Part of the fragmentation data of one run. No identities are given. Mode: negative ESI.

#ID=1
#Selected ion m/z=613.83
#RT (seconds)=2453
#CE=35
n,Product m/z,norm. int.
1,281.28,388
2,422.65,260
3,471.10,399
4,549.51,349
5,551.47,262
6,567.07,999
7,567.68,338
8,568.30,517
9,569.62,718
10,570.39,292
11,585.37,268
12,586.49,445
13,595.21,275
14,597.03,340

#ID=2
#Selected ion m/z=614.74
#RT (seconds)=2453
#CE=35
n,Product m/z,norm. int.
1,460.93,460
2,483.09,268
3,497.79,701
4,501.53,342
5,518.29,430
6,519.24,265
7,554.01,256
8,557.14,247
9,567.86,558
10,568.81,999
11,586.44,446
12,589.75,372
13,596.60,248
14,599.62,364

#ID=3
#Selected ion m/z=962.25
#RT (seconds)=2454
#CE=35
n,Product m/z,norm. int.
1,829.45,73
2,891.50,287
3,893.38,147
4,915.65,98
5,917.34,258
6,918.65,161
7,925.69,208
8,938.42,239
9,939.20,159
10,962.31,999

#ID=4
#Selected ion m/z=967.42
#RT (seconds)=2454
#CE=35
n,Product m/z,norm. int.
1,807.26,182
2,853.10,825
3,893.74,90
4,899.68,196
5,910.97,176
6,921.38,276
7,932.03,410
8,942.57,999
9,949.61,144

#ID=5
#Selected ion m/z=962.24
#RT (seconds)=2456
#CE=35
n,Product m/z,norm. int.
1,441.10,215
2,810.85,840
3,888.54,574
4,912.65,999
5,943.96,770

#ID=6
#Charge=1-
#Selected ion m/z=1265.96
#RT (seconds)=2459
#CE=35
n,Product m/z,norm. int.
1,1006.24,219
2,1105.80,999
3,1106.47,187

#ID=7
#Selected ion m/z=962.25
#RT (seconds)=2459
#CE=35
n,Product m/z,norm. int.
1,872.18,567
2,936.05,238
3,940.90,999
4,962.48,501

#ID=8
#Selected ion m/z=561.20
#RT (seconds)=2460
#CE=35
n,Product m/z,norm. int.
1,417.81,310
2,427.40,322
3,465.06,485
4,471.30,411
5,472.90,375
6,497.04,334
7,499.94,743
8,514.97,409
9,532.61,366
10,538.42,885
11,542.18,436
12,542.99,999
13,545.30,254
14,558.94,232

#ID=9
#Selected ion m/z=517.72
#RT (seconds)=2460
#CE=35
n,Product m/z,norm. int.
1,260.83,438
2,373.06,350
3,425.41,250
4,443.99,432
5,471.39,818
6,472.60,323
7,486.76,487
8,491.23,197
9,494.59,999
10,496.04,668
11,498.68,393
12,499.32,403
13,503.81,727
14,508.24,619

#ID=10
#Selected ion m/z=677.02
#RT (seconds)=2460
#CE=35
n,Product m/z,norm. int.
1,395.09,376
2,528.93,456
3,534.11,413
4,586.56,682
5,588.64,999
6,596.96,716
7,612.90,290
8,630.72,486
9,631.39,171
10,633.83,513
11,651.64,474
12,654.22,213
13,658.93,212
14,673.60,687

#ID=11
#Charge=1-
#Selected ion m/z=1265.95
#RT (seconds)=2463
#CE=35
n,Product m/z,norm. int.
1,470.48,60
2,906.06,61
3,1005.90,38
4,1105.99,999
5,1191.91,63
6,1203.94,182
7,1247.15,82
8,1265.92,88

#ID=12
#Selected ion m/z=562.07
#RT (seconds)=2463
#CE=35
n,Product m/z,norm. int.
1,289.10,140
2,414.89,190
3,438.82,263
4,455.40,999
5,460.02,170
6,499.37,167
7,515.29,577
8,516.26,320
9,517.23,210
10,518.83,380
11,524.90,321
12,538.37,842
13,543.78,738
14,544.95,149

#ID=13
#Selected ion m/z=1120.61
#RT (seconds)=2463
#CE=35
n,Product m/z,norm. int.
1,1080.17,190
2,1108.41,402
3,1109.92,999

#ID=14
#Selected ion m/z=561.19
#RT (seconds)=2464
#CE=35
n,Product m/z,norm. int.
1,412.07,101
2,471.48,249
3,492.53,160
4,496.79,76
5,499.92,165
6,500.79,127
7,503.05,300
8,514.97,112
9,517.16,256
10,517.82,87
11,543.02,999
12,543.82,687
13,547.92,98
14,551.66,231

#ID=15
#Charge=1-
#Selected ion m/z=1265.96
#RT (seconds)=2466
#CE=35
n,Product m/z,norm. int.
1,906.06,129
2,1106.07,999
3,1221.39,56
4,1235.11,82

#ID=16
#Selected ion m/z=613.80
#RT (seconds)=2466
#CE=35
n,Product m/z,norm. int.
1,278.30,190
2,523.90,310
3,524.80,648
4,542.05,316
5,544.81,131
6,559.92,206
7,567.15,692
8,567.88,999
9,569.90,397
10,570.82,215
11,578.11,188
12,581.84,181
13,582.45,264
14,605.23,209

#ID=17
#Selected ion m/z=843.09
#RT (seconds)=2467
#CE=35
n,Product m/z,norm. int.
1,668.77,746
2,671.39,440
3,767.86,824
4,768.59,214
5,793.71,226
6,796.97,999

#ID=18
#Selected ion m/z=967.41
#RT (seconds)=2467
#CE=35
n,Product m/z,norm. int.
1,524.80,219
2,806.18,682
3,807.18,407
4,829.91,999
5,837.32,215
6,867.01,110
7,920.71,416
8,923.37,80
9,949.35,126

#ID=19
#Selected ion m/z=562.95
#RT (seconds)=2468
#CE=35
n,Product m/z,norm. int.
1,364.77,134
2,400.80,164
3,419.26,170
4,474.84,280
5,499.41,125
6,517.40,220
7,519.08,483
8,519.95,418
9,524.69,283
10,531.18,160
11,532.07,224
12,542.90,326
13,544.90,999
14,554.08,228

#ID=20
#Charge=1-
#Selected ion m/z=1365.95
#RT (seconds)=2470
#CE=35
n,Product m/z,norm. int.
1,1205.73,262
2,1219.75,999

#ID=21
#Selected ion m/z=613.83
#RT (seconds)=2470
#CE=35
n,Product m/z,norm. int.
1,384.20,188
2,385.33,382
3,466.91,346
4,478.58,415
5,482.10,354
6,490.23,469
7,520.36,895
8,529.18,191
9,568.82,335
10,570.11,419
11,584.43,931
12,593.72,489
13,595.13,999
14,605.63,200

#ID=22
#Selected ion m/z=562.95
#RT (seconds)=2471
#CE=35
n,Product m/z,norm. int.
1,289.15,303
2,373.00,310
3,386.11,119
4,450.97,355
5,466.77,262
6,479.09,138
7,495.16,368
8,516.19,187
9,516.90,548
10,517.55,378
11,518.33,441
12,527.32,119
13,545.35,999
14,562.68,317

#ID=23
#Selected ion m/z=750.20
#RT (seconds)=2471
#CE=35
n,Product m/z,norm. int.
1,547.94,134
2,683.10,226
3,685.50,323
4,687.54,167
5,705.03,999
6,711.87,83
7,723.48,691
8,725.68,111
9,726.94,74
10,732.08,259
11,734.80,195
12,741.57,265
13,748.70,226
14,750.56,101

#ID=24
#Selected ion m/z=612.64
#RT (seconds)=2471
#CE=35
n,Product m/z,norm. int.
1,359.00,387
2,375.07,398
3,466.63,181
4,475.98,154
5,517.05,348
6,532.83,171
7,537.75,225
8,550.78,121
9,567.00,674
10,568.39,288
11,581.65,419
12,583.09,190
13,589.41,213
14,594.14,999

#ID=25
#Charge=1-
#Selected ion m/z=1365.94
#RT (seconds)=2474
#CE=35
n,Product m/z,norm. int.
1,1106.12,907
2,1351.08,999

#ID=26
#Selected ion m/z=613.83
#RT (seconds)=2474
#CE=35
n,Product m/z,norm. int.
1,441.06,283
2,567.85,73
3,569.23,553
4,570.92,131
5,582.84,188
6,595.72,999
7,596.66,232
8,598.08,214
9,604.42,913
10,614.02,61

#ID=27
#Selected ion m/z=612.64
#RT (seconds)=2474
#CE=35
n,Product m/z,norm. int.
1,490.40,448
2,519.72,395
3,522.06,175
4,526.84,258
5,538.86,290
6,541.31,859
7,550.82,238
8,554.94,227
9,566.77,999
10,568.89,709
11,584.44,346
12,591.07,399
13,593.97,199
14,595.01,265

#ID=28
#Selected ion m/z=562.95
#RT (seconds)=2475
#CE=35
n,Product m/z,norm. int.
1,323.04,307
2,417.23,661
3,504.74,192
4,506.58,270
5,512.82,267
6,517.08,809
7,517.77,229
8,519.01,571
9,519.75,584
10,526.04,222
11,534.65,197
12,544.88,999
13,545.81,237
14,554.13,930

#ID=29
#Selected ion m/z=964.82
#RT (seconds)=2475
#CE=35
n,Product m/z,norm. int.
1,826.78,802
2,832.58,266
3,933.45,999
4,946.67,288

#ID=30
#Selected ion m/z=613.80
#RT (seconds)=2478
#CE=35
n,Product m/z,norm. int.
1,322.31,647
2,469.88,319
3,518.22,999
4,523.70,85
5,540.02,389
6,542.68,698
7,548.33,323
8,566.86,778
9,568.16,374
10,568.87,85
11,570.19,182
12,590.22,248
13,596.30,442
14,596.97,639

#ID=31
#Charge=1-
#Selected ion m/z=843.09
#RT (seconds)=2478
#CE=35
n,Product m/z,norm. int.
1,683.45,95
2,691.30,65
3,766.84,336
4,798.39,341
5,802.30,153
6,815.22,74
7,824.09,453
8,824.69,86
9,834.58,999

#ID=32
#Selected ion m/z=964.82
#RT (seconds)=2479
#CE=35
n,Product m/z,norm. int.
1,747.14,174
2,750.59,385
3,807.95,174
4,861.19,746
5,864.83,999
6,945.20,184
7,946.13,266
8,950.47,190

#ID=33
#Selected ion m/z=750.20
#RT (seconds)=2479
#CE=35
n,Product m/z,norm. int.
1,216.22,202
2,322.62,99
3,538.86,223
4,657.87,140
5,703.88,438
6,710.16,128
7,720.32,136
8,729.94,231
9,731.76,999

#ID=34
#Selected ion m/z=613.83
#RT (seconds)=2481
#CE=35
n,Product m/z,norm. int.
1,458.88,229
2,492.99,193
3,517.27,122
4,522.51,264
5,523.89,158
6,544.98,324
7,547.29,150
8,560.33,299
9,567.13,414
10,567.79,224
11,569.73,260
12,595.75,615
13,602.78,221
14,604.86,999

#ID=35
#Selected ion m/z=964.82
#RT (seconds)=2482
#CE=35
n,Product m/z,norm. int.
1,624.31,717
2,855.27,999
3,873.78,847
4,918.60,709
5,933.21,417
6,948.52,396

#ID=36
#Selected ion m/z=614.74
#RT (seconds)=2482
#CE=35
n,Product m/z,norm. int.
1,521.93,317
2,540.34,639
3,545.88,251
4,546.88,206
5,551.18,173
6,551.89,636
7,568.96,270
8,570.19,244
9,582.78,187
10,586.85,719
11,595.90,598
12,596.92,524
13,597.76,999
14,605.28,348

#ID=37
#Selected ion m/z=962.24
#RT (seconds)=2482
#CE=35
n,Product m/z,norm. int.
1,815.83,297
2,830.67,189
3,869.98,332
4,887.45,371
5,906.49,613
6,915.81,97
7,916.71,243
8,938.23,512
9,941.74,130
10,944.25,185
11,962.49,999

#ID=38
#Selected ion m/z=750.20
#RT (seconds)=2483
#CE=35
n,Product m/z,norm. int.
1,409.97,68
2,569.02,272
3,659.79,116
4,681.96,71
5,692.44,741
6,703.93,999
7,704.88,189
8,721.76,315
9,726.58,263
10,727.67,254
11,732.72,265

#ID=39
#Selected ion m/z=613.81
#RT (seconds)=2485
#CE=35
n,Product m/z,norm. int.
1,464.98,231
2,468.20,550
3,483.59,83
4,507.80,134
5,522.39,109
6,525.79,91
7,567.88,999
8,569.91,97
9,586.56,241
10,591.57,90
11,595.64,638
12,596.32,314
13,600.71,185
14,613.86,88

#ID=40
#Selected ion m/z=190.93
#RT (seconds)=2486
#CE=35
n,Product m/z,norm. int.
1,92.88,45
2,146.90,999
3,172.99,226

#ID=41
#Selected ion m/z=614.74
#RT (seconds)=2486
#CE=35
n,Product m/z,norm. int.
1,309.07,209
2,470.73,261
3,545.94,333
4,556.58,343
5,568.24,999
6,568.90,444
7,570.36,333
8,571.00,296
9,584.27,595
10,586.33,794
11,591.77,231
12,597.85,465
13,606.30,230
14,614.63,533

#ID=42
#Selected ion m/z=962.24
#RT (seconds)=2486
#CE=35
n,Product m/z,norm. int.
1,858.08,53
2,899.07,184
3,939.62,708
4,943.57,999
5,955.65,121

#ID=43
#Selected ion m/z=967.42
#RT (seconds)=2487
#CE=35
n,Product m/z,norm. int.
1,807.03,999
2,902.07,167
3,921.21,146
4,924.09,605
5,930.52,97
6,944.31,249
7,949.13,703

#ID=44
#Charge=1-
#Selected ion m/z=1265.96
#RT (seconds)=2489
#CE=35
n,Product m/z,norm. int.
1,1005.83,30
2,1106.12,999

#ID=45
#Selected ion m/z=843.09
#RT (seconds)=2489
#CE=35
n,Product m/z,norm. int.
1,514.05,137
2,639.01,207
3,727.34,319
4,768.69,91
5,774.89,215
6,786.32,193
7,796.66,119
8,797.27,91
9,812.11,999
10,824.57,63

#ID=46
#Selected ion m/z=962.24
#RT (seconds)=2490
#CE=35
n,Product m/z,norm. int.
1,823.13,999
2,868.09,246
3,906.50,288
4,912.15,878
5,930.69,382
6,936.97,769
7,943.31,100
8,944.45,385

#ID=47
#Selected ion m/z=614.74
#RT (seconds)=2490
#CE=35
n,Product m/z,norm. int.
1,315.02,163
2,338.54,187
3,404.01,227
4,471.04,262
5,526.40,352
6,534.53,158
7,546.76,240
8,550.64,213
9,569.66,168
10,571.11,150
11,585.14,176
12,593.81,436
13,596.49,999
14,605.22,319

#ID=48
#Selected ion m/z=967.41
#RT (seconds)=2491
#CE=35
n,Product m/z,norm. int.
1,767.10,336
2,806.81,426
3,860.95,95
4,935.68,999

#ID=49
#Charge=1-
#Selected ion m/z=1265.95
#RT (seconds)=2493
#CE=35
n,Product m/z,norm. int.
1,906.00,235
2,1105.43,39
3,1106.15,999
4,1146.64,156
5,1177.65,87
6,1200.69,120
7,1250.88,43

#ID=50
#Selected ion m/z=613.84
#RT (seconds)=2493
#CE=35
n,Product m/z,norm. int.
1,427.32,203
2,451.83,111
3,510.57,250
4,512.02,354
5,545.87,472
6,555.99,242
7,567.46,168
8,568.14,174
9,569.12,183
10,570.69,120
11,574.80,156
12,585.25,90
13,595.71,999

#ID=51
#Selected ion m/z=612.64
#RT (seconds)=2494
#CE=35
n,Product m/z,norm. int.
1,313.35,87
2,329.16,135
3,483.09,223
4,498.42,191
5,515.43,241
6,525.14,356
7,558.65,179
8,576.40,555
9,577.25,816
10,580.02,445
11,594.70,999
12,601.62,321
13,602.95,86

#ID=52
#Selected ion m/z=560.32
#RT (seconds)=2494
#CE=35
n,Product m/z,norm. int.
1,356.06,356
2,462.97,245
3,488.83,530
4,492.70,192
5,505.65,208
6,513.98,581
7,516.37,576
8,528.02,352
9,540.80,275
10,542.02,999
11,543.02,389
12,550.97,939
13,551.98,563
14,552.76,228

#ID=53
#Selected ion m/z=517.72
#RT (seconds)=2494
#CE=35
n,Product m/z,norm. int.
1,395.34,176
2,423.14,986
3,470.00,95
4,471.15,999
5,472.04,690
6,472.92,328
7,473.77,105
8,489.90,692
9,497.68,711
10,499.12,612
11,500.14,625
12,500.83,250

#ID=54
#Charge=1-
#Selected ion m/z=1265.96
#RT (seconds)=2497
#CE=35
n,Product m/z,norm. int.
1,1006.51,60
2,1106.16,999
3,1153.66,105
4,1186.42,20

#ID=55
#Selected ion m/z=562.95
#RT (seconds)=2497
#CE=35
n,Product m/z,norm. int.
1,194.94,241
2,262.88,97
3,433.16,100
4,450.63,396
5,471.45,130
6,474.63,100
7,497.87,539
8,508.56,107
9,516.90,262
10,522.73,172
11,525.46,106
12,544.95,305
13,553.63,999
14,562.75,363

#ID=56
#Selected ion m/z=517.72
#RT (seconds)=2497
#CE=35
n,Product m/z,norm. int.
1,330.50,268
2,358.99,178
3,437.13,560
4,444.09,178
5,471.40,999
6,472.26,311
7,473.58,277
8,474.33,168
9,487.31,463
10,494.87,78
11,499.13,653
12,499.96,406
13,503.42,704
14,508.58,195

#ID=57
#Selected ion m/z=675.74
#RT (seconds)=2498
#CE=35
n,Product m/z,norm. int.
1,501.99,333
2,562.03,112
3,575.96,86
4,583.48,306
5,584.14,185
6,619.31,215
7,622.37,156
8,623.50,168
9,631.09,151
10,635.91,999
11,656.28,199
12,657.63,250
13,666.88,133
14,675.70,330

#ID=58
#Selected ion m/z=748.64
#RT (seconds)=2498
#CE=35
n,Product m/z,norm. int.
1,386.23,261
2,632.79,117
3,634.91,269
4,656.46,220
5,670.76,237
6,702.66,281
7,705.12,395
8,713.14,264
9,716.97,399
10,730.82,999
11,748.44,386

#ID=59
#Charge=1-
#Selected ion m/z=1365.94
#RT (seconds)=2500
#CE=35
n,Product m/z,norm. int.
1,1205.70,791
2,1366.01,999

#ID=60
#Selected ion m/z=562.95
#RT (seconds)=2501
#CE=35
n,Product m/z,norm. int.
1,347.20,384
2,458.13,999
3,489.14,163
4,489.94,296
5,495.29,167
6,504.89,233
7,509.29,339
8,516.98,532
9,539.50,246
10,544.82,904
11,553.24,191
12,554.54,467
13,560.79,239
14,562.57,356

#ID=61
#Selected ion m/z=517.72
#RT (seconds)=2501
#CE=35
n,Product m/z,norm. int.
1,262.11,231
2,285.07,407
3,295.45,180
4,402.98,196
5,443.77,207
6,456.03,310
7,464.76,264
8,473.26,628
9,482.56,440
10,490.05,209
11,495.76,226
12,500.11,999
13,500.96,461
14,502.62,267

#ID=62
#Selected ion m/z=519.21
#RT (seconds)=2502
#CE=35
n,Product m/z,norm. int.
1,323.28,442
2,369.38,327
3,431.20,186
4,446.98,257
5,449.03,255
6,450.75,532
7,458.91,279
8,472.96,873
9,474.06,455
10,483.18,612
11,496.01,819
12,498.95,180
13,501.01,999
14,519.12,849

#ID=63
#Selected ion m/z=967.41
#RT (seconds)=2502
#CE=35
n,Product m/z,norm. int.
1,921.53,999
2,923.72,337
3,949.45,599

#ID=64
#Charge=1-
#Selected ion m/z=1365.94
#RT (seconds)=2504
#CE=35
n,Product m/z,norm. int.
1,1347.76,999

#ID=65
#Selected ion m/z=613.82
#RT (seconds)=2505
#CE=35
n,Product m/z,norm. int.
1,466.94,215
2,519.17,203
3,528.97,402
4,542.01,513
5,555.35,169
6,557.30,605
7,567.73,999
8,578.44,219
9,583.12,355
10,584.73,215
11,586.75,342
12,593.05,216
13,595.25,186
14,605.29,382

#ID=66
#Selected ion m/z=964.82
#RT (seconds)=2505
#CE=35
n,Product m/z,norm. int.
1,564.60,206
2,920.74,716
3,929.32,188
4,941.59,999

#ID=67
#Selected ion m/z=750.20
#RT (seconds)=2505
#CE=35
n,Product m/z,norm. int.
1,731.34,999

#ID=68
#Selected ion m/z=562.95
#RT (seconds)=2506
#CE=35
n,Product m/z,norm. int.
1,413.53,415
2,459.06,511
3,502.41,314
4,517.06,999
5,519.05,589
6,520.24,213
7,524.86,178
8,525.98,249
9,526.86,395
10,543.05,482
11,545.24,91
12,548.96,290
13,554.07,576
14,561.00,454

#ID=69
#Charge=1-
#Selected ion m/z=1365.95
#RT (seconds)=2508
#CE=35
n,Product m/z,norm. int.
1,1206.15,999

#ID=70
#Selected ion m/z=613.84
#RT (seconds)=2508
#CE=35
n,Product m/z,norm. int.
1,190.90,321
2,341.68,431
3,412.95,487
4,468.13,926
5,525.20,359
6,541.57,830
7,566.98,379
8,568.06,533
9,569.82,999
10,574.99,960
11,581.20,300
12,582.93,513
13,594.73,779
14,595.75,533

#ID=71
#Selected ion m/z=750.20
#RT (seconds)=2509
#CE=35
n,Product m/z,norm. int.
1,517.99,102
2,592.29,208
3,619.66,307
4,637.63,401
5,660.15,706
6,682.18,137
7,701.27,137
8,703.89,476
9,713.73,999
10,719.24,125
11,731.60,344
12,732.92,243

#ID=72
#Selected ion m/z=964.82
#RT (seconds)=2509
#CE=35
n,Product m/z,norm. int.
1,365.98,95
2,928.06,154
3,941.86,999
4,946.84,169

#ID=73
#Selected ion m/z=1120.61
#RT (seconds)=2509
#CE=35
n,Product m/z,norm. int.
1,1008.15,539
2,1046.19,771
3,1061.22,999
4,1102.29,643

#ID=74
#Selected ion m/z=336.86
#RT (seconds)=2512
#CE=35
n,Product m/z,norm. int.
1,146.95,89
2,190.94,999
3,208.09,34
4,253.89,41
5,262.84,35
6,276.36,48
7,277.91,81
8,290.09,106
9,291.08,47
10,292.84,417
11,293.49,117
12,301.19,92
13,318.22,41
14,319.24,249

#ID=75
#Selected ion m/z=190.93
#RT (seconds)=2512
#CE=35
n,Product m/z,norm. int.
1,118.68,12
2,146.91,999
3,148.85,12
4,173.03,55

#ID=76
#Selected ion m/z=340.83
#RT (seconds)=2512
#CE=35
n,Product m/z,norm. int.
1,193.10,46
2,244.98,32
3,251.07,33
4,267.08,33
5,269.13,105
6,279.27,134
7,294.98,623
8,296.89,999
9,298.98,66
10,305.18,51
11,312.78,42
12,322.91,443
13,334.87,64
14,341.11,76

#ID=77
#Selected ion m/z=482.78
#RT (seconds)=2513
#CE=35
n,Product m/z,norm. int.
1,310.78,131
2,329.24,268
3,336.83,394
4,349.24,121
5,386.65,226
6,423.17,104
7,427.06,145
8,435.76,341
9,437.38,192
10,453.10,126
11,455.10,191
12,459.66,482
13,463.87,231
14,464.84,999

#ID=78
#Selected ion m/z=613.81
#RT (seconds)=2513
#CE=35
n,Product m/z,norm. int.
1,377.00,172
2,421.19,141
3,544.99,311
4,567.06,257
5,567.90,531
6,570.02,934
7,570.98,153
8,572.35,159
9,576.43,999
10,591.59,170
11,593.99,143
12,595.96,804
13,604.33,268
14,613.60,421

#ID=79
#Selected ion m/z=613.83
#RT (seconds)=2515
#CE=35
n,Product m/z,norm. int.
1,220.15,188
2,470.07,243
3,476.68,256
4,485.75,109
5,496.98,499
6,507.90,132
7,542.02,117
8,545.93,207
9,567.81,395
10,569.06,120
11,595.91,141
12,596.91,101
13,604.27,999
14,605.47,842

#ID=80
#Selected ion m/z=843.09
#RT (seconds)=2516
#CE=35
n,Product m/z,norm. int.
1,550.25,529
2,682.02,146
3,686.44,94
4,695.02,218
5,704.91,102
6,774.83,599
7,786.73,120
8,797.05,225
9,797.72,75
10,798.56,128
11,822.93,195
12,825.40,999
13,835.19,445

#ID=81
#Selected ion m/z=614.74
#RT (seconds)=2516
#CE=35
n,Product m/z,norm. int.
1,349.49,290
2,481.48,242
3,510.04,294
4,526.88,211
5,551.97,123
6,556.65,83
7,557.81,556
8,568.05,465
9,569.03,993
10,583.74,353
11,596.20,307
12,596.95,346
13,607.46,999
14,614.93,138

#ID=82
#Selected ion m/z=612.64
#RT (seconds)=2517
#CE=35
n,Product m/z,norm. int.
1,339.12,460
2,466.91,681
3,472.09,176
4,521.89,558
5,541.47,298
6,555.16,175
7,565.90,545
8,566.51,999
9,568.73,123
10,581.94,188
11,593.57,667
12,595.40,826
13,596.97,340
14,603.58,453

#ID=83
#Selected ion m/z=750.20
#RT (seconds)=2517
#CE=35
n,Product m/z,norm. int.
1,596.77,159
2,603.62,933
3,616.87,190
4,623.86,400
5,638.74,519
6,657.72,86
7,686.36,652
8,703.83,999
9,704.95,203
10,706.36,385
11,719.03,247
12,734.58,329

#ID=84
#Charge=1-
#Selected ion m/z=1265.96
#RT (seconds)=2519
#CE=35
n,Product m/z,norm. int.
1,1105.84,999

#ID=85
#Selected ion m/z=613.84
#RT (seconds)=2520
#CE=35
n,Product m/z,norm. int.
1,349.14,101
2,415.23,122
3,426.99,138
4,431.48,376
5,462.30,107
6,544.66,83
7,557.49,301
8,566.98,131
9,567.86,90
10,570.03,218
11,577.77,165
12,583.09,126
13,595.15,595
14,604.47,999

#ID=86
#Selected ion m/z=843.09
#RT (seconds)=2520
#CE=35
n,Product m/z,norm. int.
1,728.44,95
2,754.49,133
3,769.89,269
4,774.49,223
5,781.39,122
6,783.52,467
7,794.71,179
8,796.80,634
9,798.30,263
10,819.77,999
11,824.47,856
12,825.23,115
13,833.69,225
14,843.07,325

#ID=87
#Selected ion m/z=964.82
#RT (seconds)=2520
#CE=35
n,Product m/z,norm. int.
1,735.25,999
2,888.78,293
3,896.72,276
4,903.65,324
5,945.97,292
6,957.10,647

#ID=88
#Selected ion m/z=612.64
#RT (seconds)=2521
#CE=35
n,Product m/z,norm. int.
1,440.01,70
2,467.42,133
3,495.71,173
4,528.78,287
5,566.83,999
6,571.94,70
7,577.88,571
8,593.83,709
9,595.02,378
10,603.25,128
11,608.75,55
12,609.74,245

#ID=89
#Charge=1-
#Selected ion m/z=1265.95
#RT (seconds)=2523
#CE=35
n,Product m/z,norm. int.
1,902.35,43
2,1106.05,999
3,1183.69,42
4,1266.04,71

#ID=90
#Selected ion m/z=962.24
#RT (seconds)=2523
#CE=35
n,Product m/z,norm. int.
1,816.83,533
2,915.49,999
3,916.67,774
4,932.37,470
5,943.73,898

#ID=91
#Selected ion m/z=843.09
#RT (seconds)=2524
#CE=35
n,Product m/z,norm. int.
1,654.39,42
2,698.26,77
3,715.11,255
4,757.78,304
5,759.76,92
6,786.72,116
7,796.63,999
8,819.87,69
9,820.82,347
10,822.96,270
11,824.28,123

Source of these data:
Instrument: LTQ-FT (Thermo Fisher Scientific)
Sample: a blank or control run
Dataset: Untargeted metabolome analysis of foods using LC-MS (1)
